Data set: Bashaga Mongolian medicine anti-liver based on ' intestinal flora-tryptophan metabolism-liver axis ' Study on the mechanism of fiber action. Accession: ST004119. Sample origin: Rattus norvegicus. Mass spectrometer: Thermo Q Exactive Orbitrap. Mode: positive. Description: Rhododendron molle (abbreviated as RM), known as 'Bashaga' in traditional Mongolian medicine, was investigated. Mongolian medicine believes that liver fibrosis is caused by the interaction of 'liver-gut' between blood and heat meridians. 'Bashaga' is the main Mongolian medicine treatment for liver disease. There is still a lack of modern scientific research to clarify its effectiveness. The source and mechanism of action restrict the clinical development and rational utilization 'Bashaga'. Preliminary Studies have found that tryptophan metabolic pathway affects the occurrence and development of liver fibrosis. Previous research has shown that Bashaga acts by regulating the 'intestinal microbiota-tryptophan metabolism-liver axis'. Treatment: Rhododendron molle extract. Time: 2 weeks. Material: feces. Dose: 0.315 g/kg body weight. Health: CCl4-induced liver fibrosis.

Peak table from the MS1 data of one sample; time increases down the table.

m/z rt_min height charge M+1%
203.1026 1.76 4.7e5 - -
217.1183 1.76 4.7e5 - -
201.0869 1.76 4.7e5 - -
222.0873 1.76 4.6e5 - -
303.1185 1.76 4.4e5 - -
262.1283 1.76 4.4e5 - -
187.0713 1.76 4.3e5 - -
248.1129 1.76 4.2e5 - -
243.1339 1.76 3.9e5 - -
202.1072 1.76 3.9e5 - -
249.1078 1.76 3.9e5 - -
222.0541 1.76 3.9e5 - -
366.1394 1.76 3.9e5 - -
116.1072 1.76 3.7e5 - -
200.0916 1.76 3.6e5 - -
172.1080 1.76 3.4e5 - -
234.0972 1.76 3.3e5 - -
142.0862 1.76 3.3e5 - -
188.1030 1.76 3.3e5 - -
131.1180 1.76 3.2e5 - -
229.1183 1.76 3.1e5 - -
196.0717 1.76 3.1e5 - -
175.1189 1.76 3.0e5 - -
218.1135 1.76 2.9e5 - -
213.1233 1.76 2.9e5 - -
244.1655 1.76 2.8e5 - -
239.1387 1.76 2.8e5 - -
148.0850 1.76 2.8e5 - -
231.0980 1.76 2.8e5 - -
276.1553 1.76 2.8e5 - -
323.1448 1.76 2.7e5 - -
155.0813 1.76 2.7e5 - -
276.1440 1.76 2.7e5 - -
250.0930 1.76 2.7e5 - -
264.1076 1.76 2.5e5 - -
232.1291 1.76 2.5e5 - -
345.1653 1.76 2.5e5 - -
291.1185 1.76 2.4e5 - -
143.0816 1.76 2.4e5 - -
264.1441 1.76 2.3e5 - -
